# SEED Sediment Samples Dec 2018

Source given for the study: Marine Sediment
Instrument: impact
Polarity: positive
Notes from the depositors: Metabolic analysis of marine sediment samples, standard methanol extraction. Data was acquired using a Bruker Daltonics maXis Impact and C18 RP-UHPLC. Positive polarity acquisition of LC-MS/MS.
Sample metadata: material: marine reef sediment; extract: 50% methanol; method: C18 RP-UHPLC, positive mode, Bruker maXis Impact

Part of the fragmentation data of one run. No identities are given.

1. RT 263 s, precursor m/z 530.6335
73.0286[65],
80.0538[86],
87.0427[140],
89.0588[852],
90.0621[47],
101.0583[99],
102.0670[192],
111.0724[31],
113.0579[28],
124.0796[87],
127.0787[23],
131.0683[31],
133.0846[999],
134.0874[73],
145.0835[78],
155.0965[44],
177.1102[213],
178.1122[25],
199.0947[24],
221.1337[39],
271.1268[23],
349.1812[31],
393.2134[32],
437.2296[28],
481.2621[61],
493.2588[41],
525.3085[28],
526.2968[31]

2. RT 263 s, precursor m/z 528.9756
73.0291[77],
80.0532[85],
87.0426[174],
89.0588[896],
90.0600[86],
101.0558[88],
102.0663[313],
124.0814[119],
131.0697[66],
133.0849[999],
145.0845[93],
146.1043[38],
155.0976[99],
169.1212[61],
177.1103[453],
178.1147[65],
189.1098[46],
221.1337[60],
437.2336[86],
525.2850[99]

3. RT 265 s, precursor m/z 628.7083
80.0541[60],
87.0425[120],
89.0581[624],
101.0590[79],
102.0658[113],
124.0790[97],
131.0733[48],
133.0840[999],
144.0770[45],
145.0838[64],
155.0988[70],
175.0963[49],
177.1101[256],
221.1360[40],
305.1595[38],
569.3156[67],
572.6331[48],
572.9647[40],
581.9825[153],
582.3196[101],
582.6486[119],
582.9889[41],
587.6351[53],
587.9711[49],
625.0378[41]

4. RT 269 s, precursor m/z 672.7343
87.0429[90],
89.0587[999],
124.0813[63],
133.0843[923],
134.0880[98],
145.0814[71],
146.0899[50],
177.1120[187],
221.1363[83],
569.3183[76],
613.3357[47],
657.3745[76],
670.3583[90]

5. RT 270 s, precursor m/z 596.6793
89.0595[69],
145.1209[112],
243.0979[40],
387.2144[67],
425.1608[999],
426.1641[171],
427.1675[21]

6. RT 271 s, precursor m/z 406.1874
89.0591[41],
146.9801[161],
185.1133[999],
186.1165[42],
191.0068[120],
247.0688[171],
265.0799[853],
266.0830[36],
281.0448[57],
291.0964[26],
299.0556[44],
321.1426[101]

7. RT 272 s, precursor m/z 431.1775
124.9358[154],
185.1139[43],
287.0624[140],
288.0656[11],
425.1604[8],
431.1773[999]

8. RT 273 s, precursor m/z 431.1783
124.9361[167],
185.1137[35],
285.0430[7],
287.0620[117],
288.0660[17],
375.1112[6],
429.1579[6],
431.1782[999]

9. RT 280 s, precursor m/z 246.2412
70.0639[36],
88.0744[96],
89.0764[9],
102.0908[38],
106.0850[90],
107.0857[10],
133.0295[9],
148.0370[42],
185.9871[9],
202.2162[55],
203.2178[17],
206.0831[8],
215.0887[12],
228.2316[175],
229.2331[24],
240.0150[13],
246.2416[999]

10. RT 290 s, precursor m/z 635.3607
117.0683[15],
137.1306[16],
199.1323[35],
215.1262[21],
448.2108[18],
602.3539[22],
633.3936[92],
635.3624[999]

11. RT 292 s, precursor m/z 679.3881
89.0583[17],
177.1115[16],
199.1339[35],
215.1270[31],
303.1753[18],
676.3719[22],
677.3716[15],
679.3883[999]

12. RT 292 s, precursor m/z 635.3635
133.0841[43],
199.1333[316],
633.4000[194],
635.3628[999]

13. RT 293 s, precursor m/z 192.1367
65.0381[41],
91.0533[709],
92.0546[36],
107.0469[65],
109.0634[65],
118.0641[24],
119.0482[999],
120.0517[96],
135.0420[68],
192.1367[117]

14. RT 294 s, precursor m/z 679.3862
199.1302[131],
215.1271[21],
505.1668[24],
527.1509[26],
545.1638[23],
622.0200[21],
679.3881[999]

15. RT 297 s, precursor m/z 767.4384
197.1189[17],
199.1305[91],
215.1243[19],
767.4405[999]

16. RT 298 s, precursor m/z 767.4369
199.1334[206],
225.1441[32],
767.4395[999]

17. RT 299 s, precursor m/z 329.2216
81.0693[43],
95.0842[76],
105.0323[999],
106.0359[83],
122.0587[138],
134.0588[47],
137.1313[243],
138.1350[22],
154.1578[86],
258.1834[125],
259.1882[28],
329.2204[99]

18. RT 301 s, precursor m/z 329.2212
77.0385[45],
81.0697[79],
84.0440[40],
95.0840[179],
105.0320[999],
106.0362[69],
109.1000[25],
122.0583[160],
134.0587[29],
137.1310[621],
138.1342[63],
154.1572[241],
155.1614[28],
207.1839[42],
208.1684[103],
209.1707[23],
258.1836[41],
329.2208[127]

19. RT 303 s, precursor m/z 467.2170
81.0689[44],
95.0842[91],
133.0264[31],
135.1152[21],
137.1310[386],
138.1349[42],
148.0377[101],
149.0217[999],
150.0251[88],
166.0485[331],
167.0506[27],
178.0487[56],
284.1631[317],
285.1667[74],
296.0551[35],
302.1729[127],
303.1776[35],
314.0647[45],
449.2054[102],
450.2092[36],
467.2170[103]

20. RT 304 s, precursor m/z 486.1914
199.1313[613],
390.2202[177],
483.2634[999],
483.7716[286],
484.2707[227]

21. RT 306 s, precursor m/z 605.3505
133.0848[27],
213.1474[106],
602.3780[83],
603.3804[48],
605.3509[999]

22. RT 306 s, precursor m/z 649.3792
121.0740[18],
137.1296[24],
199.1333[24],
213.1471[81],
258.1812[35],
287.2063[26],
331.2032[34],
647.3549[26],
647.4164[164],
649.3763[999]

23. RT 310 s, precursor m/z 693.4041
121.0723[19],
133.0851[40],
183.1342[16],
213.1473[154],
693.4031[999]

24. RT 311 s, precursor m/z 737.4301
133.0852[21],
136.9194[16],
213.1477[77],
214.1514[23],
735.4117[21],
737.4307[999]

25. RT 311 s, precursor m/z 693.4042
133.0858[27],
213.1473[228],
214.1506[44],
691.3998[47],
693.4018[999]

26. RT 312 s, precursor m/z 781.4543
213.1466[37],
370.9211[25],
779.4442[37],
781.4559[999]

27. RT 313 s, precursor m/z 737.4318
133.0876[51],
213.1462[236],
214.1489[57],
239.1637[59],
351.2134[82],
413.1842[69],
735.4054[58],
737.4304[999]

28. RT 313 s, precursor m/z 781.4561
213.1475[135],
779.4386[22],
781.4570[999]

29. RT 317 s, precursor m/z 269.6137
81.0695[110],
95.0835[209],
103.0179[113],
105.0321[343],
120.0440[100],
133.0255[113],
137.1278[113],
148.0377[999],
149.0219[87],
149.0408[82],
160.0057[403],
174.0205[173],
178.0172[281],
183.0896[162],
185.9848[351],
192.0306[204],
196.0268[270],
203.9959[717],
210.0432[129],
214.0363[76],
222.0059[399],
222.0860[248],
231.0897[272],
240.0171[257],
240.0938[569],
249.1001[105],
258.0271[181],
258.1069[98]

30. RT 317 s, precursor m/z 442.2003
77.0384[53],
81.0670[98],
95.0834[59],
105.0320[999],
106.0348[142],
122.0583[60],
137.1307[200],
171.0021[62],
178.0115[46],
213.1436[53],
258.1809[57],
275.2039[47],
296.1291[98],
314.1456[78],
332.1526[95],
417.1844[89],
442.1980[275]

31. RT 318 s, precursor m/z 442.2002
105.0319[999],
140.0663[427]

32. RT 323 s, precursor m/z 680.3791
134.0819[999],
157.1215[443],
241.1401[434],
677.7096[354],
680.3804[944]

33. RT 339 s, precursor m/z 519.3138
517.2915[21],
519.3137[999]

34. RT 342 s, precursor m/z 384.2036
81.0690[37],
95.0853[39],
121.0257[26],
133.0275[66],
135.1139[26],
137.1316[155],
138.1333[21],
148.0390[167],
149.0224[999],
150.0250[54],
154.1577[63],
165.0634[42],
166.0491[217],
167.0536[27],
225.1049[45],
284.1634[183],
285.1651[30],
296.0514[21],
301.1884[33],
314.0657[26]

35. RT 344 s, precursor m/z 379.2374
81.0684[23],
95.0844[64],
105.0323[999],
106.0356[73],
122.0589[238],
123.0630[23],
134.0583[72],
137.1310[260],
138.1344[31],
154.1576[203],
257.2000[23],
258.1841[174],
259.1866[29],
379.2371[98]

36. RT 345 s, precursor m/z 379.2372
81.0692[35],
95.0843[51],
105.0326[999],
106.0358[84],
122.0588[270],
134.0584[71],
137.1310[288],
138.1335[34],
154.1571[204],
257.2000[30],
258.1832[143],
259.1869[28],
379.2380[106]

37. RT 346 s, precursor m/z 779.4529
133.0849[45],
171.1408[31],
323.2578[319],
324.2580[41],
777.4966[999]

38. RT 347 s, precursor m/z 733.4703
323.2564[55],
324.2610[39],
730.4454[43],
731.4503[71],
733.4717[999]

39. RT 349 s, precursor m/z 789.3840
787.4346[27],
789.3838[999]

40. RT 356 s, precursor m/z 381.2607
121.0629[88],
122.0612[91],
137.1303[83],
149.0213[235],
163.0730[54],
171.0603[225],
204.8856[56],
258.1861[61],
381.2607[999]

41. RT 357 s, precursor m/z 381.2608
77.0388[41],
81.0698[43],
95.0836[76],
105.0320[999],
106.0361[162],
122.0587[413],
123.0607[55],
131.0857[41],
134.0587[68],
135.0772[32],
137.1305[580],
138.1331[99],
149.0219[251],
154.1589[49],
171.0615[220],
173.0770[45],
258.1824[395],
259.1886[85],
361.2256[42],
379.2391[336],
381.2597[700]

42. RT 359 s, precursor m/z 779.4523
401.2193[999],
402.2223[289],
403.2248[36],
777.4977[114]

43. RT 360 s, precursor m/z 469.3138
171.0633[45],
215.0865[85],
216.0904[52],
217.0950[56],
259.1139[406],
260.1133[61],
467.2932[133],
469.3139[999]

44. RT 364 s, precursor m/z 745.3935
744.3999[16],
744.9299[20],
745.3942[999]

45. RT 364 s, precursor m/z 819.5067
767.3829[60],
777.3222[69],
779.3710[86],
780.3682[72],
783.3333[95],
784.3427[55],
817.4094[79],
817.4782[72],
819.5112[999]

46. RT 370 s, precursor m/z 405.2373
95.0819[47],
153.0886[45],
163.0119[79],
171.0973[578],
172.1029[39],
217.0582[999],
218.0599[122],
233.0544[42],
235.0707[63],
275.0994[296],
276.1092[34],
293.1124[94],
347.1946[187],
405.2341[129]

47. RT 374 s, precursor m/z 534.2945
81.0690[163],
95.0843[174],
137.1310[999],
138.1345[149],
148.0368[97],
149.0219[823],
154.1576[262],
165.0637[94],
166.0491[490],
177.0646[64],
216.0992[82],
283.1825[141],
284.1655[204],
285.1708[87],
292.6789[196],
293.1784[95],
301.1866[154],
302.1774[253],
430.2159[144],
431.2035[89],
448.2224[904],
449.2218[326],
451.7720[97],
454.3458[112],
466.2321[138],
467.2272[82],
532.3226[105],
534.2954[140]

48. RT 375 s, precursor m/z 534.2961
81.0698[62],
95.0847[159],
133.0276[59],
137.1310[999],
138.1346[137],
148.0383[193],
149.0220[954],
150.0245[81],
154.1569[279],
165.0643[83],
166.0489[381],
178.0481[128],
216.0992[63],
283.1832[153],
284.1628[359],
292.6766[66],
301.1896[227],
301.6853[52],
302.1758[288],
303.1786[59],
430.2093[85],
448.2226[687],
449.2200[295],
450.2166[63],
451.7737[78],
466.2357[168],
467.2351[56],
534.2969[78]

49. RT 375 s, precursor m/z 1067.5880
137.1313[64],
154.1565[27],
300.2090[26],
301.1869[17],
302.1740[37],
437.3141[23],
448.2231[66],
449.2107[36],
466.2311[51],
467.2310[24],
478.2356[16],
584.3530[22],
602.3589[150],
603.3614[68],
748.3975[29],
766.4257[60],
767.4158[27],
902.5448[63],
903.5370[22],
903.5867[19],
1067.5881[999]

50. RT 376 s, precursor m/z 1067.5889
137.1323[74],
149.0231[23],
154.1544[49],
284.1646[32],
300.2074[29],
302.1743[171],
303.1786[42],
448.2263[65],
449.2057[56],
466.2324[120],
601.3825[27],
602.3596[228],
603.3654[45],
748.4093[86],
749.3989[39],
766.4084[78],
767.4190[43],
902.5411[39],
903.5464[21],
1067.5907[999]

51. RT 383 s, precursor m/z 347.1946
104.9695[293],
168.8610[43],
171.0981[537],
172.1032[96],
235.0689[999],
236.0714[95],
347.1949[112]
